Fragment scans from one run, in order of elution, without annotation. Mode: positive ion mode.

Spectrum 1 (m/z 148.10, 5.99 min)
#	质荷比	相对强度
1	88.9069	560
2	102.0365	999

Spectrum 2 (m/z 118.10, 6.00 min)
#	质荷比	相对强度
1	55.9332	312
2	58.0646	999
3	59.0733	182
4	71.9296	353
5	72.9367	990
6	76.9286	60
7	89.9391	414

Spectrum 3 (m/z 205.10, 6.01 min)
#	质荷比	相对强度
1	73.0342	101
2	127.0544	133
3	130.0677	606
4	144.0789	142
5	146.0603	999
6	149.0243	865

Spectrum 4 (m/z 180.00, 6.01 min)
#	质荷比	相对强度
1	102.9411	999

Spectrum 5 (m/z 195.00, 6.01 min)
#	质荷比	相对强度
1	108.0567	534
2	136.0467	999

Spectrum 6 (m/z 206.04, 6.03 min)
#	质荷比	相对强度
1	146.1013	999

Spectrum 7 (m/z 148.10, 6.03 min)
#	质荷比	相对强度
1	51.0250	50
2	61.9252	164
3	77.0406	803
4	91.0556	166
5	103.0525	569
6	118.0730	302
7	120.0787	999
8	130.0317	516
9	130.0616	79

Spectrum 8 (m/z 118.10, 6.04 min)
#	质荷比	相对强度
1	55.9348	410
2	58.0646	884
3	59.0721	138
4	59.9301	75
5	71.9294	344
6	72.9366	999
7	74.0176	51
8	76.9325	216
9	89.9393	291
10	99.9704	45

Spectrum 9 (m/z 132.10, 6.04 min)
#	质荷比	相对强度
1	55.9335	228
2	56.9340	64
3	62.9292	171
4	71.9297	95
5	72.9368	518
6	73.9360	215
7	86.0955	352
8	90.9034	999
9	90.9374	127
10	113.9641	165

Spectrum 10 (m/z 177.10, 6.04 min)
#	质荷比	相对强度
1	55.9339	692
2	72.9366	999
3	89.9383	112
4	90.8999	96
5	94.8986	164
6	96.9598	570
7	117.9360	280
8	124.9674	150
9	130.9178	116
10	135.9278	573

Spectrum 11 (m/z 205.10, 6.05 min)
#	质荷比	相对强度
1	118.0669	474
2	131.0672	999
3	145.9342	527
4	158.9265	550
5	161.0806	831
6	188.0633	299

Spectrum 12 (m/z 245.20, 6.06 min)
#	质荷比	相对强度
1	245.1345	999

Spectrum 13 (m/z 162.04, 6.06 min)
#	质荷比	相对强度
1	70.0643	238
2	73.0280	999
3	79.9467	41
4	82.0127	56
5	99.9678	61
6	116.0689	429

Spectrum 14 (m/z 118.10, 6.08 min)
#	质荷比	相对强度
1	55.9337	340
2	58.0643	906
3	59.0709	259
4	59.9288	100
5	71.9286	437
6	72.9366	999
7	76.9301	138
8	89.9398	257
9	91.0538	93
10	100.9419	52

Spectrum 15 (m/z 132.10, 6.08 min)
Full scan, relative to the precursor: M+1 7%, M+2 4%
#	质荷比	相对强度
1	55.9328	150
2	62.9275	293
3	71.9286	183
4	72.9369	410
5	73.9388	65
6	73.9455	47
7	86.0955	999
8	90.9028	926
9	103.9598	63
10	113.9643	117

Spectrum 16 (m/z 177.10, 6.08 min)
#	质荷比	相对强度
1	55.9343	772
2	71.9288	532
3	72.9374	866
4	94.8983	305
5	96.9614	784
6	117.9337	862
7	135.9247	999
8	145.0208	378
9	149.0242	287
10	158.9575	428

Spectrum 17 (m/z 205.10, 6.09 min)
#	质荷比	相对强度
1	91.0506	502
2	149.0213	999
3	159.0145	147

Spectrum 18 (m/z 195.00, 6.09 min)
#	质荷比	相对强度
1	77.0401	166
2	78.0408	165
3	91.0551	71
4	92.0551	80
5	103.0528	134
6	104.0561	266
7	120.0802	286
8	121.0835	999
9	149.0806	368
10	167.0848	147

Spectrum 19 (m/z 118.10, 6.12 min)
#	质荷比	相对强度
1	55.9346	275
2	58.0641	782
3	59.0732	251
4	71.9276	418
5	72.9362	999
6	76.9311	59
7	89.9390	263

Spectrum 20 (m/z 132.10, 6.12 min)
#	质荷比	相对强度
1	55.9345	142
2	62.9284	168
3	71.9283	87
4	72.9301	83
5	72.9372	181
6	73.9389	107
7	86.0951	163
8	89.9361	110
9	90.9032	999
10	113.9573	54

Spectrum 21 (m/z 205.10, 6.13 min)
#	质荷比	相对强度
1	55.9344	209
2	118.0653	303
3	131.0616	192
4	146.0630	202
5	149.0201	409
6	159.0061	999

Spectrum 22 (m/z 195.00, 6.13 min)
#	质荷比	相对强度
1	77.0397	301
2	78.0455	530
3	91.0484	735
4	104.0521	262
5	120.0771	469
6	121.0880	999
7	136.0340	400
8	136.0513	300
9	149.0808	523
10	177.0866	342

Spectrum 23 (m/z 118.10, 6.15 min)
#	质荷比	相对强度
1	55.9340	245
2	56.9662	64
3	57.9371	64
4	58.0656	813
5	59.0725	185
6	71.9289	273
7	72.9363	999
8	76.9317	111
9	81.0026	101
10	89.9405	114

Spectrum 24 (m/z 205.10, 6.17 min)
#	质荷比	相对强度
1	101.0599	234
2	115.0541	999
3	117.0674	504
4	144.0789	279

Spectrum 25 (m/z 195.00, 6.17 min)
#	质荷比	相对强度
1	55.0526	381
2	56.9652	141
3	77.0374	164
4	79.0512	748
5	91.0570	535
6	121.0819	103
7	132.9980	323
8	135.0808	815
9	141.0110	999
10	151.0033	574

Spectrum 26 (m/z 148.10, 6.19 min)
#	质荷比	相对强度
1	50.0133	176
2	56.9370	188
3	56.9710	188
4	61.9288	587
5	75.0227	287
6	77.0370	440
7	92.0464	716
8	98.9644	165
9	103.0563	252
10	120.0765	999

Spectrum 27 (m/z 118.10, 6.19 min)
#	质荷比	相对强度
1	55.9332	256
2	58.0642	999
3	59.0725	324
4	59.9294	96
5	71.9287	422
6	72.9362	859
7	76.9303	135
8	84.9361	100
9	89.9408	172
10	100.9436	44

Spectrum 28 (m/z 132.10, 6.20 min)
#	质荷比	相对强度
1	55.9323	234
2	56.9368	97
3	62.9278	184
4	71.9283	196
5	72.9372	559
6	73.9372	218
7	89.9401	164
8	90.9017	999
9	103.9561	160
10	113.9616	152

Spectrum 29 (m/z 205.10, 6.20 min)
#	质荷比	相对强度
1	55.9302	382
2	149.0275	999

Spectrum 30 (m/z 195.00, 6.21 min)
#	质荷比	相对强度
1	135.0414	380
2	139.0025	193
3	149.0746	999
4	149.0936	400
5	153.9418	609
6	153.9769	203
7	177.0150	653

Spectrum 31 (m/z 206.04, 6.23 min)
#	质荷比	相对强度
1	76.0196	236
2	84.9689	999
3	134.0822	627

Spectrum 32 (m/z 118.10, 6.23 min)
#	质荷比	相对强度
1	55.9335	364
2	58.0650	868
3	58.9457	46
4	59.0734	201
5	59.9293	46
6	71.9288	320
7	72.9366	999
8	76.9287	42
9	89.9399	160

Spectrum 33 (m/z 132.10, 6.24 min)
#	质荷比	相对强度
1	55.9341	205
2	56.9343	44
3	62.9296	256
4	71.9305	54
5	72.9324	306
6	73.9360	161
7	89.9424	109
8	90.9030	999
9	103.9577	105
10	113.9584	75

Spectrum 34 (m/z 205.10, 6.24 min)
#	质荷比	相对强度
1	55.9314	999
2	72.9366	95
3	130.9212	764
4	146.0555	269

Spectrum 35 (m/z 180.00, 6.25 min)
#	质荷比	相对强度
1	162.1360	999

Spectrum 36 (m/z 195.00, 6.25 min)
#	质荷比	相对强度
1	77.0389	602
2	91.0557	654
3	117.0318	556
4	121.0768	377
5	136.0474	999
6	149.0655	627
7	163.0756	219

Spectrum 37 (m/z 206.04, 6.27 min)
#	质荷比	相对强度
1	57.0675	999
2	160.0888	669

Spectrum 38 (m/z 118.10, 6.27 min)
#	质荷比	相对强度
1	55.9337	385
2	58.0636	794
3	58.9412	82
4	59.0718	205
5	59.9298	55
6	71.9288	205
7	72.9366	999
8	76.9264	47
9	89.9377	184

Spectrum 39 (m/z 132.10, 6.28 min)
#	质荷比	相对强度
1	55.9339	241
2	62.9279	146
3	71.9268	121
4	72.9341	359
5	73.9357	200
6	89.9384	76
7	90.9030	999
8	90.9350	41
9	90.9446	41
10	113.9502	52

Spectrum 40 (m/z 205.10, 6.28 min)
#	质荷比	相对强度
1	115.0526	607
2	118.0630	123
3	146.0527	137
4	149.0194	967
5	159.0141	999
6	188.0721	776

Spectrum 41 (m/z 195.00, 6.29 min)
#	质荷比	相对强度
1	78.0497	515
2	89.0333	275
3	89.0426	280
4	117.0375	999
5	145.0275	936
6	145.0420	234
7	149.0601	949
8	163.0772	372
9	177.0578	453
10	177.0893	517

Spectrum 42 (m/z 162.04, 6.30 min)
#	质荷比	相对强度
1	57.9319	103
2	70.0655	257
3	73.0278	999
4	98.9596	134
5	102.9421	131
6	116.0689	359
7	120.9500	56
8	147.0754	41

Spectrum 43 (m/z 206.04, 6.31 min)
#	质荷比	相对强度
1	57.0713	999

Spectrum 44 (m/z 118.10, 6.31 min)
#	质荷比	相对强度
1	55.9349	353
2	58.0640	727
3	59.0726	214
4	59.9304	98
5	61.9260	45
6	71.9281	482
7	72.9372	999
8	76.9304	134
9	89.9390	172

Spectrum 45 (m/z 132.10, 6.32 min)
#	质荷比	相对强度
1	55.9344	179
2	62.9271	96
3	71.9283	159
4	72.9362	410
5	73.9374	167
6	86.0972	62
7	89.9406	115
8	90.9023	999
9	90.9393	51
10	103.9549	68

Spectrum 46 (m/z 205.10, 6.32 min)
#	质荷比	相对强度
1	56.9402	301
2	115.0556	999
3	130.9271	228
4	146.0595	482
5	159.1175	755
6	159.1285	168

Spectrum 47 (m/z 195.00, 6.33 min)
#	质荷比	相对强度
1	77.0375	360
2	84.9621	252
3	121.0695	450
4	134.0329	158
5	135.1349	159
6	145.0272	658
7	163.0428	261
8	163.0672	174
9	177.0506	818
10	177.0788	999

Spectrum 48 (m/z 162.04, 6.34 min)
#	质荷比	相对强度
1	70.0663	66
2	72.0435	49
3	73.0270	999
4	82.0102	175
5	103.0363	59
6	116.0678	308
7	116.0751	169
8	143.9681	46
9	144.0641	93

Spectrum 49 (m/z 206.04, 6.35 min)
#	质荷比	相对强度
1	77.0377	454
2	130.0673	197
3	131.0535	99
4	160.0729	999

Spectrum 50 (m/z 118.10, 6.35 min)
#	质荷比	相对强度
1	55.9348	291
2	56.9420	59
3	58.0638	782
4	59.0729	189
5	71.9291	386
6	72.9358	999
7	76.9304	148
8	89.9386	188

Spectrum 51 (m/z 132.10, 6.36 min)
#	质荷比	相对强度
1	55.9332	289
2	62.9280	91
3	71.9278	249
4	72.9354	549
5	73.9357	52
6	86.0972	42
7	89.9378	202
8	90.9007	999
9	90.9385	147

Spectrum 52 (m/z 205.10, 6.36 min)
#	质荷比	相对强度
1	115.0561	345
2	117.0561	288
3	118.0638	529
4	130.0676	272
5	131.0535	268
6	132.0791	999
7	145.9275	318
8	146.0580	950
9	159.0916	277
10	188.0668	305

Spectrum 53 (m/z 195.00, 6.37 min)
#	质荷比	相对强度
1	77.0369	212
2	89.0573	228
3	107.0543	999
4	136.0497	282
5	177.0566	321

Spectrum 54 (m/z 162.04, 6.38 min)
#	质荷比	相对强度
1	70.0631	120
2	73.0278	999
3	84.9587	56
4	98.9606	75
5	116.0719	425
6	143.9624	72

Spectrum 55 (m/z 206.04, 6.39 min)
#	质荷比	相对强度
1	79.0564	214
2	119.0728	210
3	120.0788	263
4	130.0656	274
5	131.0686	403
6	132.0791	184
7	133.0842	999
8	160.0745	284
9	179.0919	300
10	189.0713	462

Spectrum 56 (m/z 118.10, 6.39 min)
#	质荷比	相对强度
1	55.9329	266
2	56.9431	55
3	58.0648	758
4	59.0728	274
5	59.9298	76
6	71.9297	285
7	72.9374	999
8	76.9305	64
9	89.9396	306
10	91.0531	70

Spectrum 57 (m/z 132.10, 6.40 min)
#	质荷比	相对强度
1	55.9341	187
2	72.9364	397
3	73.9348	108
4	73.9407	93
5	77.0376	101
6	89.9390	141
7	90.9035	999
8	90.9390	169
9	117.0547	228
10	130.0600	198

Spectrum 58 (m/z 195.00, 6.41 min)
#	质荷比	相对强度
1	77.0369	92
2	79.0551	187
3	97.0641	415
4	107.0521	327
5	111.0487	999
6	136.0459	369
7	177.0939	568

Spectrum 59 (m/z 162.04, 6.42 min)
#	质荷比	相对强度
1	55.9335	41
2	73.0277	999
3	82.0154	49
4	116.0690	489
5	118.0662	44
6	120.0780	67
7	120.0832	45
8	120.9362	45
9	143.9716	65
10	144.0676	65

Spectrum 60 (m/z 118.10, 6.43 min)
#	质荷比	相对强度
1	55.9340	260
2	56.9434	68
3	58.0654	823
4	59.0715	293
5	71.9288	311
6	72.9368	999
7	76.9337	85
8	89.9393	275
9	100.9346	52

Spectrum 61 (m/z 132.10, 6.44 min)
#	质荷比	相对强度
1	55.9326	167
2	62.9323	99
3	71.9271	175
4	72.9356	501
5	73.9373	139
6	89.9386	110
7	90.9024	999
8	90.9380	126
9	117.0525	119
10	130.0627	149

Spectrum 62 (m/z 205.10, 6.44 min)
#	质荷比	相对强度
1	77.0373	130
2	91.0550	161
3	103.0550	214
4	115.0533	168
5	117.0569	171
6	118.0664	205
7	130.0629	440
8	132.0804	999
9	159.0950	278
10	178.0798	140

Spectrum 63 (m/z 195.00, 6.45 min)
#	质荷比	相对强度
1	58.0658	474
2	79.0539	691
3	81.0722	700
4	135.0408	181
5	136.0498	544
6	165.0661	999

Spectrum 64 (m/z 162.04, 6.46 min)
#	质荷比	相对强度
1	70.0677	66
2	73.0271	381
3	77.0367	114
4	103.0528	200
5	116.0695	161
6	120.0791	999

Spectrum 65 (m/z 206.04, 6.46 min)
#	质荷比	相对强度
1	118.0638	855
2	120.0801	454
3	130.0585	283
4	130.0688	580
5	132.0796	999
6	146.0597	100
7	160.0756	105
8	160.0961	419
9	188.0742	454

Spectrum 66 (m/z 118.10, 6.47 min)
#	质荷比	相对强度
1	55.9334	287
2	56.9414	44
3	58.0650	705
4	59.0714	235
5	59.9292	158
6	71.9282	300
7	72.9364	999
8	76.9276	93
9	89.9376	114
10	89.9427	124

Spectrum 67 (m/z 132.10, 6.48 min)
#	质荷比	相对强度
1	55.9340	158
2	62.9295	93
3	71.9299	200
4	72.9358	366
5	73.9366	168
6	89.9359	160
7	90.9022	999
8	103.9547	59
9	113.9545	75

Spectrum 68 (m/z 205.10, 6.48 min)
#	质荷比	相对强度
1	79.0527	101
2	118.0618	152
3	119.0722	186
4	130.0678	498
5	131.0423	78
6	132.0803	999
7	145.9216	82
8	159.0884	229
9	163.9680	116
10	178.0949	91

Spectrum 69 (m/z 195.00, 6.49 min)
#	质荷比	相对强度
1	107.0858	311
2	163.0755	128
3	177.1233	999

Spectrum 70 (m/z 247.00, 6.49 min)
#	质荷比	相对强度
1	205.9314	999

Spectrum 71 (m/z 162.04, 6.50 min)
#	质荷比	相对强度
1	57.9334	53
2	70.0626	64
3	73.0279	909
4	77.0397	147
5	103.0543	236
6	116.0685	428
7	120.0801	999
8	144.0680	125

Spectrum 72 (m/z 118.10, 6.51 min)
#	质荷比	相对强度
1	55.9335	321
2	58.0651	690
3	59.0717	280
4	59.9306	85
5	71.9277	308
6	72.9359	999
7	76.9311	114
8	89.9396	317
9	90.0478	62
10	91.0523	157

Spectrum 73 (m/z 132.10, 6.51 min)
#	质荷比	相对强度
1	55.9343	211
2	62.9277	129
3	71.9284	126
4	72.9268	79
5	72.9361	279
6	73.9367	113
7	89.9370	59
8	90.9019	999
9	90.9369	59
10	113.9571	172

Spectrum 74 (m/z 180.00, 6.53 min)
#	质荷比	相对强度
1	108.0791	999

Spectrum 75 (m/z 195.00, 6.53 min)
#	质荷比	相对强度
1	79.0563	435
2	107.0470	202
3	120.0746	321
4	136.0481	342
5	149.0912	119
6	163.0849	999

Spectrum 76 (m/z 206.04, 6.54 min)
#	质荷比	相对强度
1	115.0536	238
2	117.0561	188
3	118.0645	535
4	130.0638	999
5	132.0805	135
6	143.0723	121
7	146.0587	256
8	160.0759	257
9	170.0591	316
10	188.0700	401

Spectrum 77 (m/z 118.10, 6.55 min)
#	质荷比	相对强度
1	55.9336	340
2	56.0504	64
3	58.0646	900
4	59.0734	194
5	59.9302	49
6	71.9294	295
7	72.9368	999
8	76.9310	118
9	89.9378	223
10	116.0510	61

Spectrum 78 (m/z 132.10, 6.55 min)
#	质荷比	相对强度
1	55.9324	162
2	62.9283	99
3	71.9267	84
4	72.9275	128
5	72.9364	343
6	73.9381	125
7	86.0992	86
8	89.9424	175
9	90.9031	999
10	117.0552	120

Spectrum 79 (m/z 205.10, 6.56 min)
#	质荷比	相对强度
1	72.9364	73
2	100.9338	52
3	130.0660	999
4	132.0751	59
5	132.0865	59
6	146.0604	125
7	190.0839	71
8	205.0980	148

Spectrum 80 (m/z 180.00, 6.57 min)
#	质荷比	相对强度
1	134.1057	999

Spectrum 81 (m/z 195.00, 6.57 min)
#	质荷比	相对强度
1	55.9318	999
2	84.9602	411
3	151.8667	549

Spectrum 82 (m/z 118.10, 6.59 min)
#	质荷比	相对强度
1	55.9342	196
2	56.9438	145
3	58.0646	737
4	59.0739	147
5	59.9315	60
6	71.9289	327
7	72.9372	999
8	76.9292	93
9	89.9403	231

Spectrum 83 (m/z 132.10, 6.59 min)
#	质荷比	相对强度
1	55.9330	221
2	56.9354	59
3	62.9268	202
4	71.9307	126
5	72.9368	399
6	73.9370	245
7	89.9394	104
8	90.9001	999
9	90.9386	45
10	113.9621	125

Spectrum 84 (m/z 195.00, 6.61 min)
#	质荷比	相对强度
1	91.0551	358
2	107.0469	777
3	117.0346	609
4	136.0455	438
5	136.0620	876
6	149.0816	917
7	152.0667	231
8	163.0788	719
9	177.0517	999
10	177.0658	250

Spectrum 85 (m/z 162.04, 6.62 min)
#	质荷比	相对强度
1	70.0656	114
2	73.0281	999
3	84.9576	42
4	98.9590	122
5	99.9685	136
6	102.9411	62
7	106.0628	47
8	116.0675	74
9	116.0758	139
10	120.9555	67

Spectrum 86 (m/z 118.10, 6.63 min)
#	质荷比	相对强度
1	55.9332	246
2	56.9440	55
3	58.0643	773
4	58.9559	48
5	59.0724	207
6	71.9287	439
7	72.9372	999
8	76.9280	55
9	89.9380	206

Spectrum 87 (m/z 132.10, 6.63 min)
#	质荷比	相对强度
1	55.9315	131
2	56.9386	41
3	62.9283	170
4	71.9297	98
5	72.9335	389
6	73.9351	127
7	89.9371	89
8	90.9026	999
9	90.9390	77
10	113.9582	92

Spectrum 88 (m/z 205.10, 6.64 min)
#	质荷比	相对强度
1	115.0550	211
2	117.0562	352
3	118.0615	264
4	127.0529	190
5	130.0659	336
6	143.0769	252
7	144.0773	270
8	146.0618	984
9	170.0603	293
10	188.0699	999

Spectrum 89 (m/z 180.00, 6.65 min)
#	质荷比	相对强度
1	180.0672	999
2	180.0905	500

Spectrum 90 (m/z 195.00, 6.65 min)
#	质荷比	相对强度
1	89.0351	542
2	91.0519	470
3	108.0561	384
4	117.0334	488
5	135.0423	95
6	136.0461	431
7	145.0190	593
8	145.0319	148
9	149.0592	902
10	177.0534	999

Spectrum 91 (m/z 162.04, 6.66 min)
#	质荷比	相对强度
1	70.0647	192
2	73.0277	999
3	82.0146	46
4	98.9645	118
5	116.0698	489
6	120.9507	75
7	130.9565	58
8	134.0574	79

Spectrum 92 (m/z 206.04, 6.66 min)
#	质荷比	相对强度
1	115.0544	343
2	118.0624	681
3	119.0680	353
4	130.0657	999
5	144.0792	449
6	146.0616	386
7	147.0702	609
8	164.9072	293
9	170.0631	387
10	188.0762	500

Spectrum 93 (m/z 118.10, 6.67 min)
#	质荷比	相对强度
1	55.9333	242
2	58.0651	801
3	59.0731	165
4	71.9278	269
5	72.9366	999
6	76.9302	88
7	89.9370	201
8	91.0537	50

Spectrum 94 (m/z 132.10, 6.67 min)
#	质荷比	相对强度
1	55.9350	169
2	62.9273	130
3	72.9340	479
4	73.9362	97
5	89.0406	99
6	89.9383	87
7	90.9021	999
8	90.9378	114
9	113.9605	70
10	117.0546	170

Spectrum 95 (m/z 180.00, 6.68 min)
#	质荷比	相对强度
1	120.9507	999

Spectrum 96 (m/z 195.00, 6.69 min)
#	质荷比	相对强度
1	77.0387	769
2	91.0558	119
3	149.0636	917
4	177.0535	999

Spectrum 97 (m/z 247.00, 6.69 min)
#	质荷比	相对强度
1	118.0646	192
2	130.0637	372
3	132.0802	259
4	146.0595	412
5	159.0909	972
6	170.0591	256
7	188.0712	999
8	201.1010	804
9	205.0991	296
10	229.0981	355

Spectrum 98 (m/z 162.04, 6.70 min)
#	质荷比	相对强度
1	70.0658	109
2	73.0270	999
3	98.9579	52
4	102.9385	141
5	116.0703	230
6	120.9521	105

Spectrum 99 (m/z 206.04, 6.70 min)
#	质荷比	相对强度
1	115.0489	217
2	117.0545	365
3	118.0631	366
4	130.0664	999
5	132.0801	232
6	146.0593	448
7	160.0975	469
8	170.0553	264
9	170.0635	527
10	188.0655	554

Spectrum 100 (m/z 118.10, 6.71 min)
#	质荷比	相对强度
1	55.9336	231
2	57.9351	41
3	58.0641	735
4	59.0724	240
5	71.9293	334
6	72.9364	999
7	76.9300	113
8	89.9396	139
9	100.9416	54

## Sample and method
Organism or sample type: Mus musculus
Instrument: ABI Sciex 5600 TripleTOF
Sample: material: serum; treatment: PCB126; genotype: wild type; chromatography: Reversed phase; ACQUITY UPLC BEH C18 (100 x 2.1mm,1.7um)
Project: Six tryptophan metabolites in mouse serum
